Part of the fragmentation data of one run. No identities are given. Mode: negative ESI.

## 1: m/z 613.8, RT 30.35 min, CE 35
(369.1 25) / (525.8 36) / (562.4 52) / (567.0 59) / (567.9 100)
(571.9 63) / (590.7 68) / (592.8 94) / (595.5 17) / (597.0 85)
(604.9 32) / (606.4 18) / (613.5 96)

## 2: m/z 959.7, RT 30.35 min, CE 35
(894.8 32) / (959.9 100)

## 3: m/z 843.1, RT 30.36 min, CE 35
(472.6 43) / (798.7 55) / (822.3 60) / (824.1 100)

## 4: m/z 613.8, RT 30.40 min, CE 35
(208.7 13) / (545.8 100) / (547.8 19) / (555.9 13) / (567.9 91)
(581.8 42) / (584.8 22) / (590.9 28) / (595.6 94)

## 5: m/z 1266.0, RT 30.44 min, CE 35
(604.1 3) / (626.5 4) / (1006.1 3) / (1106.0 100) / (1258.6 20)

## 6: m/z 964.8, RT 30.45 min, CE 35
(753.0 16) / (932.7 31) / (944.8 52) / (964.5 100)

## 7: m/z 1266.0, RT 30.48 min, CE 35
(424.4 8) / (480.8 7) / (906.2 10) / (1006.1 61) / (1106.0 100)

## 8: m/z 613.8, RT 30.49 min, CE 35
(461.4 22) / (483.9 18) / (497.9 16) / (541.1 20) / (558.1 7)
(567.7 30) / (568.6 11) / (569.8 30) / (595.6 100) / (596.3 6)

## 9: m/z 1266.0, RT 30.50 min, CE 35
(1007.0 76) / (1106.6 26) / (1107.4 17) / (1197.9 100) / (1246.9 41)

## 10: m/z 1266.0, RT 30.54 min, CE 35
(906.1 27) / (1006.2 6) / (1105.9 100) / (1242.6 10)

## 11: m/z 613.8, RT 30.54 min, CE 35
(500.0 12) / (510.4 15) / (518.1 20) / (567.9 100) / (585.1 58)
(585.8 21) / (595.0 12) / (595.8 65)

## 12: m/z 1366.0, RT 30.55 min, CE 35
(1205.8 100) / (1247.7 44)

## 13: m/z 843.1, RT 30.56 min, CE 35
(367.9 18) / (710.9 13) / (738.8 26) / (781.0 37) / (786.5 26)
(796.7 100) / (797.8 8) / (801.3 46) / (825.7 8) / (835.5 21)
(836.3 54) / (843.4 9)

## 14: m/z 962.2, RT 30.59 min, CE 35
(856.1 19) / (872.6 52) / (927.1 45) / (962.4 100)

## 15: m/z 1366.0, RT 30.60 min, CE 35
(1317.9 22) / (1323.4 100)

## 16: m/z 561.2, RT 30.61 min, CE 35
(277.2 26) / (464.9 10) / (486.6 10) / (493.2 10) / (496.9 9)
(499.8 50) / (505.0 39) / (514.6 46) / (515.9 82) / (516.8 26)
(517.6 26) / (526.2 49) / (536.1 5) / (539.9 100) / (543.2 89)
(544.2 9) / (551.9 28)

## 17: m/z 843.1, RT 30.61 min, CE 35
(305.2 17) / (697.4 7) / (774.9 30) / (787.5 41) / (796.4 8)
(810.6 100) / (813.4 24) / (819.5 9) / (824.3 15) / (842.7 18)

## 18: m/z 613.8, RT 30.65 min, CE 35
(482.8 29) / (512.9 45) / (527.0 34) / (541.2 19) / (551.5 100)
(567.7 70) / (569.6 8) / (590.8 72) / (592.3 54) / (605.0 67)
(605.8 72) / (613.7 13)

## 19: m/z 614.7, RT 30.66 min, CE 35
(541.1 30) / (565.3 38) / (567.9 53) / (569.1 15) / (571.1 85)
(574.3 73) / (578.7 35) / (590.9 44) / (591.7 94) / (597.0 97)
(605.8 100)

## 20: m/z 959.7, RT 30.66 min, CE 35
(491.8 22) / (894.7 100) / (913.1 86) / (918.6 11) / (950.1 27)
(959.5 39)

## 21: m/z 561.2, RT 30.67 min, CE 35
(414.9 12) / (472.3 16) / (486.7 6) / (493.0 52) / (509.0 25)
(514.9 9) / (516.7 40) / (530.8 32) / (538.3 100) / (543.2 31)
(561.1 13)

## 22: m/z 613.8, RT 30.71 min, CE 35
(234.5 10) / (498.6 18) / (523.7 56) / (525.8 21) / (544.8 63)
(567.9 67) / (569.1 15) / (570.7 50) / (587.0 21) / (591.3 15)
(596.7 45) / (598.9 11) / (603.6 100) / (606.4 10)

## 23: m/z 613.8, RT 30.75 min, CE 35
(237.1 14) / (403.4 24) / (512.7 13) / (526.0 13) / (567.7 100)
(570.5 13) / (591.8 19) / (595.8 38) / (598.7 43)

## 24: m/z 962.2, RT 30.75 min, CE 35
(915.9 100) / (932.4 31) / (938.6 78) / (943.3 8)

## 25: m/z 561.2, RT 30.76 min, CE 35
(473.1 47) / (488.1 15) / (496.8 26) / (515.0 21) / (515.9 100)
(525.2 52) / (529.4 77) / (538.7 39) / (543.0 87) / (543.7 67)
(551.9 61)

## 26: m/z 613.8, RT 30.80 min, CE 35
(409.6 29) / (531.7 17) / (551.3 100) / (556.9 12) / (570.1 38)
(590.6 31) / (596.2 19)

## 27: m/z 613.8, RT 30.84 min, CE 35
(441.1 58) / (515.2 56) / (523.7 29) / (540.7 40) / (543.0 41)
(557.0 57) / (566.0 52) / (567.8 42) / (569.6 100) / (575.6 55)
(597.3 27) / (598.0 17)

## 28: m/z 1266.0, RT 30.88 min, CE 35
(1005.9 12) / (1106.1 100)

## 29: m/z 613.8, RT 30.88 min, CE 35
(403.9 7) / (440.8 27) / (461.2 33) / (485.2 30) / (487.0 10)
(521.0 4) / (522.7 10) / (527.8 12) / (567.6 35) / (569.7 32)
(574.0 35) / (578.8 18) / (584.2 7) / (595.5 100) / (596.7 33)
(604.6 11) / (605.3 32)

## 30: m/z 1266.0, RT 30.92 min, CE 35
(1006.2 27) / (1106.2 100)

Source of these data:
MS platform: LTQ-FT (Thermo Fisher Scientific)
Sample: a blank or control run
Dataset: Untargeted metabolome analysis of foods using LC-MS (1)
